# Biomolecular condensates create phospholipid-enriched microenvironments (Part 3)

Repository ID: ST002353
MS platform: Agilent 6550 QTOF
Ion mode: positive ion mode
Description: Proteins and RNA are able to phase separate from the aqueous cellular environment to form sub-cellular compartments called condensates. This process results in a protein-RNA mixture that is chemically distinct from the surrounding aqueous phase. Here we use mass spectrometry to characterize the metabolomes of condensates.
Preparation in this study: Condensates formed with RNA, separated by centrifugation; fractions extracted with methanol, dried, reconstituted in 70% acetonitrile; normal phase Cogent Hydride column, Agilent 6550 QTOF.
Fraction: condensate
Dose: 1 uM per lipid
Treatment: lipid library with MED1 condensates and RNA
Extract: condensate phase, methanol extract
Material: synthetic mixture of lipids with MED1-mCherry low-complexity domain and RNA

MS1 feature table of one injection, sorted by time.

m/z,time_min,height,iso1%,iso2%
365.264,18.47,2.8e3,-,-
231.136,18.47,2.3e3,-,-
301.250,18.47,2.3e3,-,-
148.982,18.47,2.0e3,-,-
231.061,18.48,1.6e4,-,-
307.300,18.48,7.9e3,30,-
278.146,18.48,4.8e3,-,-
258.949,18.48,4.4e3,-,-
339.039,18.48,4.0e3,-,-
203.143,18.48,3.3e3,-,-
321.204,18.48,3.1e3,-,-
357.205,18.48,3.0e3,-,-
253.245,18.48,2.3e3,-,-
353.082,18.48,2.2e3,-,-
248.134,18.50,1.9e4,-,-
122.096,18.50,7.1e3,-,-
305.246,18.50,4.7e3,-,-
273.179,18.50,3.9e3,-,-
357.310,18.50,2.8e3,-,-
291.157,18.52,2.1e4,22,-
376.211,18.52,4.9e3,-,-
375.215,18.52,3.9e3,-,-
243.169,18.52,2.7e3,-,-
179.070,18.52,2.6e3,-,-
313.236,18.53,1.3e4,-,-
291.230,18.53,5.9e3,-,-
195.065,18.53,2.7e3,-,-
289.214,18.53,2.7e3,-,-
295.262,18.53,2.3e3,-,-
199.173,18.55,5.1e3,-,-
323.218,18.55,4.4e3,-,-
111.090,18.55,3.0e3,-,-
257.210,18.55,2.9e3,-,-
207.174,18.55,2.9e3,-,-
357.237,18.55,2.2e3,-,-
353.168,18.55,2.1e3,-,-
316.161,18.57,1.8e4,-,-
331.221,18.57,3.7e3,-,-
102.091,18.57,2.7e3,-,-
139.112,18.57,2.5e3,-,-
241.143,18.57,2.3e3,-,-
292.232,18.57,2.2e3,-,-
257.075,18.57,1.9e3,-,-
354.284,18.57,1.9e3,-,-
363.178,18.58,1.2e4,-,-
369.168,18.58,8.1e3,-,-
299.223,18.58,7.9e3,24,-
281.173,18.58,7.8e3,-,-
251.162,18.58,4.7e3,-,-
197.117,18.58,2.9e3,-,-
233.190,18.58,2.6e3,-,-
285.131,18.58,2.4e3,-,-
270.172,18.58,2.3e3,-,-
331.259,18.58,2.2e3,-,-
169.122,18.58,2.0e3,-,-
327.254,18.60,8.9e3,-,-
102.055,18.60,4.1e3,-,-
264.242,18.60,3.5e3,-,-
314.239,18.60,3.3e3,-,-
345.238,18.60,3.0e3,-,-
397.343,18.60,2.4e3,-,-
273.109,18.60,2.2e3,-,-
183.138,18.60,2.1e3,-,-
658.962,18.60,2.0e3,-,-
268.161,18.60,1.9e3,-,-
401.301,18.60,1.8e3,-,-
278.903,18.62,8.4e3,-,-
747.479,18.62,5.1e3,-,-
321.275,18.62,2.8e3,-,-
340.082,18.62,2.4e3,-,-
317.172,18.63,2.1e4,26,-
269.209,18.63,1.2e4,-,-
321.240,18.63,5.5e3,-,-
249.145,18.63,5.5e3,-,-
716.493,18.63,4.3e3,-,-
289.176,18.63,3.8e3,-,-
364.182,18.63,3.0e3,-,-
308.300,18.63,3.0e3,-,-
254.147,18.63,2.8e3,-,-
245.079,18.63,2.6e3,-,-
239.090,18.63,2.6e3,-,-
280.249,18.63,2.5e3,-,-
331.188,18.65,1.4e4,-,-
349.191,18.65,1.0e4,-,-
95.085,18.65,4.0e3,-,-
349.271,18.65,3.5e3,-,-
201.112,18.65,3.1e3,-,-
252.162,18.65,2.9e3,-,-
335.180,18.67,1.1e4,-,-
305.172,18.67,8.2e3,25,-
322.914,18.67,6.0e3,-,-
265.106,18.67,4.8e3,-,-
264.196,18.67,3.9e3,-,-
207.136,18.67,3.2e3,-,-
357.203,18.67,3.0e3,-,-
361.197,18.67,2.7e3,-,-
241.146,18.67,2.5e3,-,-
451.317,18.67,2.4e3,-,-
630.156,18.67,2.2e3,-,-
657.361,18.67,2.1e3,-,-
220.175,18.67,2.1e3,-,-
184.144,18.68,4.0e3,-,-
129.102,18.68,3.9e3,-,-
288.158,18.68,3.8e3,-,-
271.199,18.68,3.5e3,-,-
267.231,18.68,2.6e3,-,-
372.320,18.68,1.8e3,-,-
673.117,18.70,1.8e4,-,-
280.162,18.70,6.7e3,-,-
297.278,18.70,4.5e3,-,-
675.467,18.70,2.6e3,-,-
155.071,18.70,2.6e3,-,-
115.086,18.70,2.4e3,-,-
1031.153,18.70,2.1e3,-,-
209.079,18.71,1.1e4,-,-
223.129,18.71,5.2e3,-,-
349.306,18.71,3.7e3,-,-
385.133,18.71,3.5e3,-,-
115.039,18.71,3.1e3,-,-
208.134,18.71,2.6e3,-,-
346.171,18.71,2.4e3,-,-
243.167,18.71,2.3e3,-,-
179.143,18.71,2.3e3,-,-
298.205,18.71,2.2e3,-,-
387.284,18.71,2.2e3,-,-
211.170,18.71,2.2e3,-,-
324.190,18.71,1.9e3,-,-
106.086,18.73,1.7e4,-,-
296.210,18.73,5.8e3,-,-
303.268,18.73,3.8e3,-,-
109.101,18.73,3.3e3,-,-
227.128,18.73,3.3e3,-,-
264.246,18.73,3.2e3,-,-
270.212,18.73,2.8e3,-,-
415.245,18.73,2.7e3,-,-
344.225,18.73,2.7e3,-,-
185.117,18.73,2.6e3,-,-
131.082,18.73,2.6e3,-,-
231.097,18.73,2.5e3,-,-
102.091,18.73,2.5e3,-,-
277.143,18.75,1.8e4,-,-
119.087,18.75,9.2e3,-,-
331.151,18.75,8.1e3,-,-
227.201,18.75,8.1e3,-,-
211.095,18.75,4.2e3,-,-
401.214,18.75,2.8e3,-,-
382.243,18.75,2.5e3,-,-
356.317,18.75,2.4e3,-,-
286.239,18.75,2.4e3,-,-
240.166,18.75,2.2e3,-,-
296.107,18.75,2.1e3,-,-
303.156,18.77,4.9e3,-,-
327.079,18.77,3.9e3,-,-
354.242,18.77,2.9e3,-,-
179.106,18.77,2.7e3,-,-
317.942,18.77,2.6e3,-,-
217.120,18.77,2.5e3,-,-
305.270,18.77,2.4e3,-,-
199.096,18.77,2.3e3,-,-
215.164,18.77,2.3e3,-,-
313.195,18.78,6.0e3,-,-
213.149,18.78,5.0e3,-,-
349.163,18.78,4.1e3,-,-
341.242,18.78,3.2e3,-,-
197.080,18.78,3.1e3,-,-
342.198,18.78,2.7e3,-,-
265.179,18.80,9.2e3,-,-
236.171,18.80,6.6e3,-,-
195.102,18.80,5.9e3,-,-
255.194,18.80,4.9e3,-,-
359.184,18.80,4.6e3,-,-
373.267,18.80,2.4e3,-,-
143.118,18.81,5.8e3,-,-
674.119,18.81,5.2e3,-,-
223.127,18.81,5.2e3,-,-
273.219,18.81,4.5e3,-,-
275.126,18.81,4.1e3,-,-
205.159,18.83,5.2e3,-,-
421.334,18.83,3.8e3,-,-
213.112,18.83,3.7e3,-,-
308.279,18.83,3.4e3,-,-
123.080,18.83,3.2e3,-,-
267.158,18.85,1.0e4,-,-
198.159,18.85,7.6e3,-,-
211.132,18.85,3.3e3,-,-
239.199,18.85,3.1e3,-,-
399.319,18.85,3.0e3,-,-
260.163,18.85,2.8e3,-,-
299.222,18.86,6.4e3,-,-
267.195,18.86,5.6e3,-,-
340.214,18.88,4.6e3,-,-
643.346,18.88,4.5e3,-,-
191.107,18.88,4.1e3,-,-
313.274,18.88,4.0e3,-,-
299.256,18.88,4.0e3,-,-
241.216,18.90,7.7e3,-,-
308.153,18.90,7.3e3,-,-
372.256,18.90,5.6e3,-,-
259.197,18.90,4.9e3,-,-
665.150,18.90,4.9e3,-,-
285.241,18.90,4.7e3,-,-
371.318,18.90,4.4e3,-,-
313.145,18.90,4.4e3,-,-
137.060,18.91,5.6e3,-,-
238.143,18.91,4.8e3,-,-
228.232,18.91,4.3e3,-,-
275.257,18.91,4.1e3,-,-
411.286,18.95,6.7e3,-,-
291.267,18.96,8.9e3,-,-
165.055,18.96,6.3e3,-,-
239.126,18.96,6.3e3,-,-
255.157,18.96,6.2e3,-,-
395.255,18.96,5.4e3,-,-
141.091,18.96,5.4e3,-,-
355.292,18.96,4.5e3,-,-
381.239,18.98,9.4e3,-,-
317.057,18.98,7.6e3,-,-
338.342,19.00,6.0e3,-,-
279.269,19.00,5.5e3,-,-
223.095,19.01,8.8e3,-,-
169.087,19.01,6.1e3,-,-
121.051,19.03,9.4e3,-,-
297.238,19.05,6.9e3,-,-
313.196,19.06,7.0e3,-,-
163.075,19.06,5.8e3,-,-
412.281,19.08,1.0e4,-,-
249.184,19.08,9.3e3,-,-
303.198,19.08,6.2e3,-,-
219.174,19.11,7.5e3,-,-
285.172,19.11,6.4e3,-,-
257.177,19.11,6.4e3,-,-
309.041,19.13,1.0e4,-,-
205.086,19.14,9.2e3,-,-
213.185,19.16,7.0e3,-,-
269.247,19.21,7.7e3,-,-
177.088,19.23,8.1e3,-,-
269.174,19.24,8.2e3,-,-
189.087,19.26,8.9e3,-,-
328.112,19.28,1.9e4,-,-
379.182,19.28,1.2e4,-,-
332.103,19.39,1.3e4,-,-
215.128,19.39,9.4e3,-,-
407.073,19.39,9.1e3,-,-
285.207,19.44,7.5e3,-,-
313.195,19.44,7.4e3,-,-
202.144,19.49,9.9e3,-,-
420.332,19.49,9.0e3,-,-
269.247,19.51,7.2e3,-,-
309.170,19.54,8.5e3,-,-
341.199,19.59,8.1e3,-,-
342.227,19.69,7.7e3,-,-
313.237,19.71,6.2e3,-,-
277.251,19.79,9.0e3,-,-
177.088,19.86,7.1e3,-,-
163.039,19.87,8.2e3,-,-
318.087,19.87,7.8e3,-,-
236.172,19.87,7.1e3,-,-
241.216,19.96,8.4e3,-,-
341.198,19.96,7.5e3,-,-
205.086,19.99,7.9e3,-,-
269.174,19.99,7.8e3,-,-
227.201,19.99,7.8e3,-,-
261.109,20.04,7.9e3,-,-
257.176,20.04,7.5e3,-,-
323.185,20.07,9.0e3,-,-
247.094,20.14,7.9e3,-,-
313.194,20.15,8.5e3,-,-
165.054,20.22,8.9e3,-,-
169.086,20.24,8.9e3,-,-
291.265,20.29,9.2e3,-,-
381.238,20.37,9.2e3,-,-
328.212,20.40,9.6e3,-,-
249.184,20.40,8.5e3,-,-
261.109,20.42,8.9e3,-,-
138.091,20.60,1.8e4,-,-
327.209,20.60,1.2e4,-,-
385.091,20.62,1.4e4,-,-
381.238,20.65,8.9e3,-,-
132.065,20.96,2.0e4,-,-
265.253,20.98,1.0e4,-,-
291.195,21.33,1.0e4,-,-
236.171,21.34,1.0e4,-,-
249.221,21.36,1.1e4,-,-
215.127,21.46,1.0e4,-,-
367.172,21.51,1.7e4,-,-
513.945,21.54,9.8e3,-,-
379.182,21.63,1.5e4,-,-
327.208,21.64,1.1e4,-,-
267.159,21.84,9.7e3,-,-
265.180,21.84,9.6e3,-,-
461.358,21.89,1.3e4,-,-
215.128,21.92,9.7e3,-,-
265.252,21.94,1.0e4,-,-
267.158,22.20,1.0e4,-,-
171.134,22.22,9.8e3,-,-
385.260,22.55,2.0e4,-,-
215.128,22.60,1.1e4,-,-
327.204,22.67,1.2e4,-,-
249.220,22.67,1.1e4,-,-
215.126,22.73,1.2e4,-,-
427.280,22.80,1.3e4,-,-
381.238,22.82,1.3e4,-,-
367.222,22.85,2.6e4,-,-
306.129,22.85,2.6e4,-,-
327.204,22.87,1.3e4,-,-
399.248,22.90,2.3e4,-,-
197.153,22.95,2.3e4,-,-
171.133,22.95,1.4e4,-,-
279.196,22.97,1.9e4,-,-
336.235,23.02,4.4e4,-,-
312.986,23.05,2.4e4,-,-
357.989,23.10,1.6e4,-,-
163.037,23.10,1.2e4,-,-
353.239,23.11,2.9e4,-,-
236.171,23.11,2.3e4,-,-
249.184,23.11,1.5e4,-,-
249.219,23.11,1.3e4,-,-
315.981,23.11,1.2e4,-,-
296.216,23.13,1.9e4,-,-
209.153,23.13,1.7e4,-,-
332.953,23.13,1.2e4,-,-
302.196,23.20,4.0e4,-,-
327.998,23.20,2.9e4,-,-
513.944,23.20,1.5e4,-,-
318.938,23.25,4.1e4,-,-
149.059,23.28,1.6e4,-,-
328.211,23.28,1.4e4,-,-
165.053,23.30,2.1e4,-,-
314.983,23.30,1.9e4,-,-
236.005,23.31,1.7e4,-,-
344.113,23.31,1.4e4,-,-
267.157,23.31,1.2e4,-,-
269.138,23.33,1.9e4,-,-
204.112,23.35,1.3e4,-,-
267.123,23.38,1.6e4,-,-
299.161,23.45,1.6e4,-,-
239.162,23.48,2.1e4,-,-
155.069,23.50,1.5e4,-,-
327.204,23.56,1.4e4,-,-
257.174,23.61,2.2e4,-,-
238.224,23.63,1.6e4,-,-
310.121,23.64,2.7e4,-,-
204.112,23.69,1.5e4,-,-
344.113,23.73,1.3e4,-,-
162.098,23.74,1.6e4,-,-
169.084,23.76,3.5e4,-,-
177.086,23.81,2.2e4,-,-
328.211,23.81,1.3e4,-,-
265.179,23.83,2.6e4,-,-
138.089,23.86,1.3e4,-,-
253.142,23.94,3.0e4,-,-
171.133,23.94,1.3e4,-,-
252.236,24.01,2.7e4,-,-
265.176,24.01,2.6e4,-,-
238.112,24.04,2.3e4,-,-
306.129,24.11,2.1e4,-,-
265.252,24.11,1.3e4,-,-
236.005,24.12,1.4e4,-,-
312.985,24.14,1.7e4,-,-
204.113,24.14,1.4e4,-,-
165.054,24.17,2.0e4,-,-
336.236,24.19,3.6e4,-,-
149.022,24.19,3.1e4,-,-
224.208,24.19,2.4e4,-,-
249.183,24.19,1.5e4,-,-
236.094,24.19,1.5e4,-,-
310.121,24.24,2.2e4,-,-
137.058,24.26,1.3e4,-,-
209.115,24.29,3.7e4,-,-
249.106,24.32,4.3e4,-,-
165.052,24.32,2.1e4,-,-
327.208,24.32,1.3e4,-,-
204.111,24.37,1.6e4,-,-
295.101,24.39,3.0e4,-,-
177.085,24.42,2.2e4,-,-
238.142,24.44,3.4e4,-,-
306.128,24.49,2.0e4,-,-
265.250,24.54,1.5e4,-,-
267.157,24.57,1.3e4,-,-
169.084,24.62,3.5e4,-,-
313.982,24.67,4.3e4,-,-
249.184,24.67,1.6e4,-,-
313.193,24.69,9.6e3,-,-
224.128,24.74,2.1e4,-,-
171.134,24.74,1.2e4,-,-
169.085,24.75,3.7e4,-,-
267.158,24.75,1.4e4,-,-
155.070,24.75,1.4e4,-,-
236.093,24.77,1.4e4,-,-
149.023,24.80,3.1e4,-,-
165.054,24.80,2.3e4,-,-
263.235,24.82,2.0e4,-,-
352.154,24.82,1.2e4,-,-
215.127,24.82,1.2e4,-,-
367.171,24.85,1.0e4,-,-
209.113,24.89,3.7e4,-,-
132.063,24.90,1.5e4,-,-
220.138,24.90,1.1e4,-,-
239.160,24.92,2.3e4,-,-
215.124,24.97,1.3e4,-,-
